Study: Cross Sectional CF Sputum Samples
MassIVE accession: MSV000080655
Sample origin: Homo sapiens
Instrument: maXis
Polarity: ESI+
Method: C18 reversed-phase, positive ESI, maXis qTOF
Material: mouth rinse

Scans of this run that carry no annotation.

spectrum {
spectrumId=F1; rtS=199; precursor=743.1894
#m/z|RA
394.0714|100
395.0745|20
283.1291|20
524.3032|16
372.0894|16
396.0752|16
552.8655|14
638.3830|12
485.7761|12
379.2816|12
}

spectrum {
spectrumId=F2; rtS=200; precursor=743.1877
#m/z|RA
394.0703|100
524.3010|19
724.4553|15
211.1193|15
310.1956|14
638.3840|12
639.3874|12
210.7814|10
395.0759|10
89.0214|10
}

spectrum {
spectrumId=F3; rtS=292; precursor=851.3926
#m/z|RA
437.1862|100
438.1857|35
314.7362|16
808.0222|15
129.0888|14
172.8527|14
436.6879|14
399.2042|14
221.0670|13
815.3950|13
}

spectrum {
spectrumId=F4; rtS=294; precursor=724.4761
#m/z|RA
437.1863|100
337.0889|12
438.1925|12
524.1785|11
437.2770|11
363.1194|10
310.2574|9
138.8736|9
277.0758|9
437.2396|9
}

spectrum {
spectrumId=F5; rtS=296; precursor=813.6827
#m/z|RA
184.0516|100
184.0801|15
441.9951|14
186.0612|13
321.9722|13
340.2790|13
725.5148|13
158.0061|13
171.0693|13
349.8954|13
}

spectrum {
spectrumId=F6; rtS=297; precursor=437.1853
#m/z|RA
437.1850|100
119.0574|9
303.1049|8
69.0944|7
339.1357|6
227.1204|6
356.9401|6
267.1034|6
207.0226|5
415.0557|5
}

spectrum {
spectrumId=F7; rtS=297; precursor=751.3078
#m/z|RA
437.1855|100
438.1852|31
337.0930|12
334.8403|9
389.0887|9
190.0308|9
655.0140|9
337.8811|8
101.0266|8
338.1004|8
}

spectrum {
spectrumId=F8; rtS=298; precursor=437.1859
#m/z|RA
437.1850|100
303.1060|20
339.1504|13
304.2754|12
229.0661|11
230.9355|11
200.8334|11
421.2020|11
109.0552|9
144.0524|9
}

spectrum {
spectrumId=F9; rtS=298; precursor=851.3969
#m/z|RA
437.1855|100
438.1907|25
808.0055|17
184.0491|15
120.9416|11
110.0376|9
439.1872|9
289.9931|8
268.2810|7
326.7556|7
}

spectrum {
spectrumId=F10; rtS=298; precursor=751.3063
#m/z|RA
437.1861|100
337.0915|75
438.1890|54
338.0951|28
176.0405|27
453.1653|26
381.1070|18
314.7679|16
649.3586|15
656.1237|15
}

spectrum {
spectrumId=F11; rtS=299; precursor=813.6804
#m/z|RA
184.0488|100
129.0278|13
437.1815|12
194.1586|12
243.1632|11
379.1419|11
533.0265|11
207.9738|10
379.9087|10
160.8782|10
}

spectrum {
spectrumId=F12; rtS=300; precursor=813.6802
#m/z|RA
184.0514|100
185.0538|17
207.9778|14
437.1822|12
183.1303|12
184.1379|12
409.1579|11
134.9717|10
207.0942|10
366.1406|10
}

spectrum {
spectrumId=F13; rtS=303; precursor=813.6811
#m/z|RA
184.0498|100
207.9788|28
437.1804|26
138.0242|12
269.0858|12
629.1342|11
437.2184|11
813.6802|11
119.0552|11
468.2614|11
}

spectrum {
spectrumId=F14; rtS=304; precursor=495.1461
#m/z|RA
437.1856|100
311.2416|55
312.2499|26
438.1903|20
437.2366|17
135.0849|14
149.1002|13
107.0537|13
223.9704|13
255.0770|13
}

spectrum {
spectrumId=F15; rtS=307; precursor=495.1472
#m/z|RA
437.1845|100
438.1889|31
437.2675|12
311.2414|8
84.0399|7
142.9187|7
424.0178|6
439.1969|6
173.0409|6
453.1949|6
}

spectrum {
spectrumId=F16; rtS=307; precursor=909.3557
#m/z|RA
437.1861|100
438.1926|41
495.1505|24
496.1377|18
437.2477|17
497.1403|13
439.2242|12
494.9761|12
496.2509|11
494.5655|11
}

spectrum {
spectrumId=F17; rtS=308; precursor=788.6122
#m/z|RA
184.0493|100
437.1824|37
788.6130|21
605.5543|18
606.5474|17
185.0531|14
438.1835|14
603.5129|14
80.9086|11
543.1155|11
}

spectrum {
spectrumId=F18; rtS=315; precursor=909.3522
#m/z|RA
437.1863|100
438.1903|45
495.1455|22
439.1877|12
496.1472|8
497.1389|8
311.2313|7
498.1492|7
436.8280|7
203.0344|7
}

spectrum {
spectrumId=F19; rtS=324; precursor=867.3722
#m/z|RA
453.1609|100
437.1815|64
451.2051|29
606.5451|18
438.1852|18
455.2098|17
451.2723|17
454.1660|15
450.3339|13
451.3315|12
}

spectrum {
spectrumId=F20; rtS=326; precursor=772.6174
#m/z|RA
184.0516|100
437.1850|26
772.6120|22
511.3324|11
86.0611|11
107.0555|11
306.7534|10
354.9789|10
356.1635|9
357.2104|9
}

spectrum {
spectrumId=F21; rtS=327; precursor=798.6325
#m/z|RA
184.0488|100
176.0487|21
437.1804|19
184.0772|18
537.7787|13
146.9557|13
313.9117|13
134.9672|13
439.1935|12
678.0992|12
}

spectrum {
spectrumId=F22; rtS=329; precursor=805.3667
#m/z|RA
437.1857|100
438.1909|26
184.0489|11
439.1904|7
203.0460|6
176.0515|6
461.1741|6
391.7291|6
279.0652|6
214.1549|5
}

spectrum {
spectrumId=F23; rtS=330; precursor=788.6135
#m/z|RA
184.0505|100
605.5453|18
788.6176|10
185.0511|8
606.5484|7
186.0587|4
438.1860|4
437.1841|4
618.3665|3
603.5311|3
}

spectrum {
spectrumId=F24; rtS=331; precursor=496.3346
#m/z|RA
184.0499|100
124.9694|16
437.1877|15
494.5569|12
86.0577|6
104.0738|6
176.0382|5
173.0673|5
354.0694|5
80.9101|5
}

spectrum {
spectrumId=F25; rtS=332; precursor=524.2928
#m/z|RA
339.2772|100
340.2791|25
97.0649|18
109.0679|16
135.0874|11
352.2751|10
111.0861|9
95.0485|9
265.2382|8
121.0736|8
}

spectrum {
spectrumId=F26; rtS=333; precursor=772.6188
#m/z|RA
184.0500|100
772.6183|15
185.0555|13
114.0834|9
142.1403|8
163.9851|7
185.0809|7
493.9600|7
268.2455|7
332.1433|7
}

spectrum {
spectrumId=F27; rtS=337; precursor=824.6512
#m/z|RA
184.0502|100
544.3336|25
185.0537|19
437.1899|16
83.0475|14
545.3509|13
426.2647|12
620.2662|12
86.0612|11
560.9913|11
}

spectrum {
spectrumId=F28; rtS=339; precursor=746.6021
#m/z|RA
184.0506|100
544.3366|20
605.5544|17
337.0853|16
443.8195|12
296.8449|12
317.8087|12
423.1549|11
193.1849|11
729.0482|11
}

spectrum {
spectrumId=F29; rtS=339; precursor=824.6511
#m/z|RA
184.0500|100
177.0473|22
526.3243|16
725.0347|16
197.1065|16
319.2919|16
824.6557|16
353.9495|15
414.1049|14
527.0954|14
}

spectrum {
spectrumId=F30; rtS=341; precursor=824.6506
#m/z|RA
184.0504|100
544.3289|18
408.1743|15
124.9766|15
407.1747|14
824.6556|13
87.1178|12
271.8686|11
523.0004|11
160.0674|11
}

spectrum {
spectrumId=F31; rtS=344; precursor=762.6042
#m/z|RA
184.0488|100
577.5089|16
407.1640|14
233.0039|12
343.0280|12
146.9667|11
104.0712|11
251.1143|11
183.1197|10
695.3315|10
}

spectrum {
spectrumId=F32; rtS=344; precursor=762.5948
#m/z|RA
184.0501|100
577.5101|21
407.1654|14
762.6036|11
86.0206|10
467.2430|10
387.2836|9
702.4947|9
340.2940|9
634.4214|9
}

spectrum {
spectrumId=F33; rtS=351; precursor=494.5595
#m/z|RA
494.5594|100
176.0422|19
80.9119|18
337.2350|16
420.2565|16
367.2031|16
426.0511|14
175.0450|14
203.0799|13
383.1515|13
}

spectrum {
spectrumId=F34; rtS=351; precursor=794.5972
#m/z|RA
184.0499|100
606.5492|58
605.5513|52
185.0566|28
794.5981|24
607.5571|21
603.5341|18
265.2420|17
339.2704|16
194.9767|15
}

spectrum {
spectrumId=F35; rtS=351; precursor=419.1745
#m/z|RA
419.1747|100
218.1328|14
95.0495|13
120.0577|12
164.9055|12
215.1305|12
271.1905|11
221.0332|11
159.0026|10
321.1312|9
}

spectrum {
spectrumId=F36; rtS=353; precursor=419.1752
#m/z|RA
419.1755|100
285.0969|12
155.0808|11
135.0435|10
260.1124|10
148.9960|10
121.0609|9
108.0154|9
150.0537|9
120.0568|8
}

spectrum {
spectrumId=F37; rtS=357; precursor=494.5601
#m/z|RA
494.5573|100
242.2670|14
140.0429|14
303.0354|13
316.9410|12
257.1038|12
418.0789|11
258.2623|11
362.3013|11
419.9141|11
}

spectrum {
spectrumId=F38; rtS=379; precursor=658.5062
#m/z|RA
133.0562|100
177.0896|50
459.2704|48
89.0220|34
135.0757|15
341.2874|13
179.1059|13
655.2792|13
239.1282|13
416.2434|12
}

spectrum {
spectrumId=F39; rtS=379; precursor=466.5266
#m/z|RA
466.5287|100
242.2657|16
268.2810|7
303.0249|7
258.2079|6
294.3080|6
434.2556|6
121.0094|6
250.1258|6
76.1050|5
}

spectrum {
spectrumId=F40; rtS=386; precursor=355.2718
#m/z|RA
355.2700|100
175.1266|12
83.9653|11
281.0312|10
353.3427|10
170.0412|9
324.3133|9
106.0527|8
282.2587|8
338.3275|8
}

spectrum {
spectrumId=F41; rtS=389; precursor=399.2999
#m/z|RA
399.2983|100
126.0214|18
251.2373|17
347.2422|15
112.0220|14
303.1084|14
248.1241|13
264.2458|12
397.1697|12
192.9613|11
}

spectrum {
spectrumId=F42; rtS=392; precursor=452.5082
#m/z|RA
452.5083|100
110.0397|17
123.0831|16
212.1865|16
327.1043|15
90.9399|15
205.0849|15
228.1554|15
79.0142|14
311.2472|14
}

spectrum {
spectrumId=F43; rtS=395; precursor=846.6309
#m/z|RA
184.0506|100
146.9541|27
846.6278|20
789.6096|19
86.0635|13
789.5724|12
665.5785|11
786.9814|10
664.5654|10
788.5669|9
}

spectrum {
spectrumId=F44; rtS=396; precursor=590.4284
#m/z|RA
590.4256|100
587.5463|88
111.0853|26
242.2220|26
269.2918|26
371.2179|25
158.9374|24
261.0881|24
180.9657|23
310.3041|22
}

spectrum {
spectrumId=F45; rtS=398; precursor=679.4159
#m/z|RA
353.2529|100
679.4156|68
150.0926|16
663.4579|16
551.3240|14
149.0518|14
267.1037|12
677.4694|10
350.2304|9
607.3867|9
}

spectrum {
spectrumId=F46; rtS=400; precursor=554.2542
#m/z|RA
554.2534|100
551.6301|45
419.1779|26
313.1760|17
181.0753|15
223.0463|14
296.2449|14
184.0491|14
551.2730|14
213.1377|12
}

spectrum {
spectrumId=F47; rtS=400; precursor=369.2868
#m/z|RA
369.2855|100
216.0706|11
312.2760|11
325.3130|10
367.1574|10
137.1055|10
236.1158|9
324.3134|9
212.1172|9
287.0455|9
}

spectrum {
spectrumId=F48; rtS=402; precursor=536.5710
#m/z|RA
536.5712|100
282.2628|20
284.2771|15
283.2628|14
299.2892|12
281.2813|8
270.3007|7
533.4399|7
534.3815|6
271.2993|6
}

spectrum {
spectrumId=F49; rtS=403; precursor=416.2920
#m/z|RA
153.0280|100
171.0403|54
125.0288|42
135.0152|38
172.0431|20
119.0553|14
95.0455|13
414.3131|13
116.9756|11
137.0239|11
}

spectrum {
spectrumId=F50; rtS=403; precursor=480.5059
#m/z|RA
480.5049|100
256.2453|23
96.0525|13
229.2168|11
383.2875|11
168.0377|11
167.0186|11
298.2886|10
89.9828|10
69.9485|10
}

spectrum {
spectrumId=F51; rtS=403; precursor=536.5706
#m/z|RA
536.5729|100
282.2648|45
299.2918|15
284.2774|14
281.2798|13
283.2664|13
327.1882|7
340.9543|5
231.1895|5
285.2461|5
}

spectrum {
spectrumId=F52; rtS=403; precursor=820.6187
#m/z|RA
184.0499|100
185.0541|14
763.5639|11
820.6075|11
762.5397|9
761.5563|8
638.5510|5
421.2419|5
189.0400|4
228.9158|4
}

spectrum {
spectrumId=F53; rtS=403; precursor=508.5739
#m/z|RA
508.5754|100
197.0599|12
256.2438|11
109.0719|8
159.0827|8
499.1470|7
490.5503|7
107.0564|7
86.0593|7
148.0945|7
}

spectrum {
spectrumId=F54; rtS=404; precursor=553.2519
#m/z|RA
553.2511|100
550.6199|59
551.6187|25
419.1713|17
420.1733|13
551.6628|11
88.0353|10
80.9101|10
270.2973|9
244.0819|9
}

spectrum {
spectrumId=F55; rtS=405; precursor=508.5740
#m/z|RA
508.5721|100
506.5831|11
270.2646|10
401.1968|10
191.0519|9
333.1911|9
168.0532|9
365.1638|8
256.2437|8
175.1239|8
}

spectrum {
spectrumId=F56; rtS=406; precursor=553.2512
#m/z|RA
553.2502|100
550.6208|37
419.1755|25
551.6296|21
328.1589|10
169.0728|10
313.1666|10
437.2395|9
158.9799|9
140.0547|9
}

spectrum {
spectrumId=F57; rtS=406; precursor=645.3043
#m/z|RA
645.3041|100
335.2081|41
353.1832|23
336.2083|21
643.5140|15
262.2315|11
492.9264|10
341.2958|10
337.3191|9
196.9948|9
}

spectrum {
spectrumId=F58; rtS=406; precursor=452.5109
#m/z|RA
452.5105|100
358.9188|11
195.0935|9
304.1370|8
214.9351|8
236.0851|8
239.1283|8
222.2067|8
442.0371|8
219.1176|7
}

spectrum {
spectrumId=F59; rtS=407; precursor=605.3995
#m/z|RA
605.4008|100
225.0572|35
493.2708|29
546.3833|17
207.0456|17
545.3804|15
603.3989|14
597.3567|13
121.0775|12
590.1875|12
}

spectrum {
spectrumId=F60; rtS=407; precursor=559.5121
#m/z|RA
559.5150|100
359.0475|16
119.0584|16
249.1369|12
300.0740|12
120.0579|12
263.1162|12
225.0256|11
193.1023|10
418.2785|10
}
